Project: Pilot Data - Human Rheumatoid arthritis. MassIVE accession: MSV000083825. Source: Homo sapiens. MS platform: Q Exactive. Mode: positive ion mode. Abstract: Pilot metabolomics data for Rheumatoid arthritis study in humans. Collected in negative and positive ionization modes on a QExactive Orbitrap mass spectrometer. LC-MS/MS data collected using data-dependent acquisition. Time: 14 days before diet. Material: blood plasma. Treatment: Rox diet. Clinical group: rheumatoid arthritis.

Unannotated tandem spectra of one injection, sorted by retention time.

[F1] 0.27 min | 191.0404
strong (>30%): 191.041
medium (5-30%): 173.030
weak (<5%): 62.982 80.948

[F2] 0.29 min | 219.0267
strong (>30%): 82.945 90.977
medium (5-30%): 80.948 98.976 116.986 159.051 177.061
weak (<5%): 62.982 98.919 134.997

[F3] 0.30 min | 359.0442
strong (>30%): 269.049 359.044
medium (5-30%): 62.982 132.003 199.991 204.025 255.033 257.049 287.059 301.039
weak (<5%): 134.019 138.053 146.019 160.035 189.061 226.007 271.064 315.054

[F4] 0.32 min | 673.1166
strong (>30%): 315.080 337.062 381.026
medium (5-30%): 199.991 203.077 204.025 279.057
weak (<5%): 91.864 96.922 112.895 132.004 182.042 221.088 247.068 255.035 359.042 590.157 673.115

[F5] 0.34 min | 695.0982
strong (>30%): 269.048 337.062 359.044 403.008
medium (5-30%): 53.004 55.011 104.937 132.003 138.052 204.025 257.047 279.058 287.059 315.080 362.954 412.032 505.022 695.101

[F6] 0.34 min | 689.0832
strong (>30%): 315.080
medium (5-30%): 182.043 353.036 396.993
weak (<5%): 163.879 203.051 360.937 441.748

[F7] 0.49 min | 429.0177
strong (>30%): 287.054 331.045
medium (5-30%): 225.055 243.065 261.076 269.044 305.066
weak (<5%): 62.991 69.968 96.109 169.788 181.064 182.202 199.074

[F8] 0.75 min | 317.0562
strong (>30%): 289.062 317.056
medium (5-30%): 177.187 231.056

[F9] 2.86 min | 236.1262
strong (>30%): 84.960 230.957 236.126
medium (5-30%): 102.970 212.947
weak (<5%): 50.064 128.030

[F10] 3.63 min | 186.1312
strong (>30%): 79.021 93.037 95.016 163.115
medium (5-30%): 61.011 62.990 75.026 77.005 81.000 84.960 107.052 121.068 127.094 139.039 145.105 162.907 175.032 181.125

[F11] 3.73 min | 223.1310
strong (>30%): 176.981 199.997 223.131
medium (5-30%): 55.975 97.955 156.146 194.992

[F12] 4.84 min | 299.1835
strong (>30%): 299.183
medium (5-30%): 252.944 253.179
weak (<5%): 82.078 173.909 210.001 217.120

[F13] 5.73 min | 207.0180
strong (>30%): 115.964 133.975
medium (5-30%): 165.991 184.002
weak (<5%): 116.972 156.991

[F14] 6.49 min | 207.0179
strong (>30%): 115.964 133.975
medium (5-30%): 156.991 165.991 184.002
weak (<5%): 116.972

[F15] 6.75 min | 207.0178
strong (>30%): 115.964 133.975
medium (5-30%): 156.991 165.991 184.002
weak (<5%): 116.972

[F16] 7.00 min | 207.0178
strong (>30%): 115.964 133.975
medium (5-30%): 116.972 165.991 184.002
weak (<5%): 156.991

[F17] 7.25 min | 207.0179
strong (>30%): 115.964 133.975
medium (5-30%): 156.991 165.991 184.002
weak (<5%): 116.972 124.087

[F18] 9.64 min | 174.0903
strong (>30%): 133.064 174.090
medium (5-30%): 65.026 92.037
weak (<5%): 106.053 111.056 132.056 132.987

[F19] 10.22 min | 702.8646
strong (>30%): 90.977 158.964 226.952
medium (5-30%): 294.940 362.927
weak (<5%): 64.978 289.110 397.308

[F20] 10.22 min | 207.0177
strong (>30%): 115.964 133.975
medium (5-30%): 116.972 165.991 184.002
weak (<5%): 156.991

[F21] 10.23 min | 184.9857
strong (>30%): 117.980 120.965 143.981
medium (5-30%): 114.956 115.964 116.972 132.967 133.975 161.970
weak (<5%): 61.928 74.938 102.954 139.988 152.955
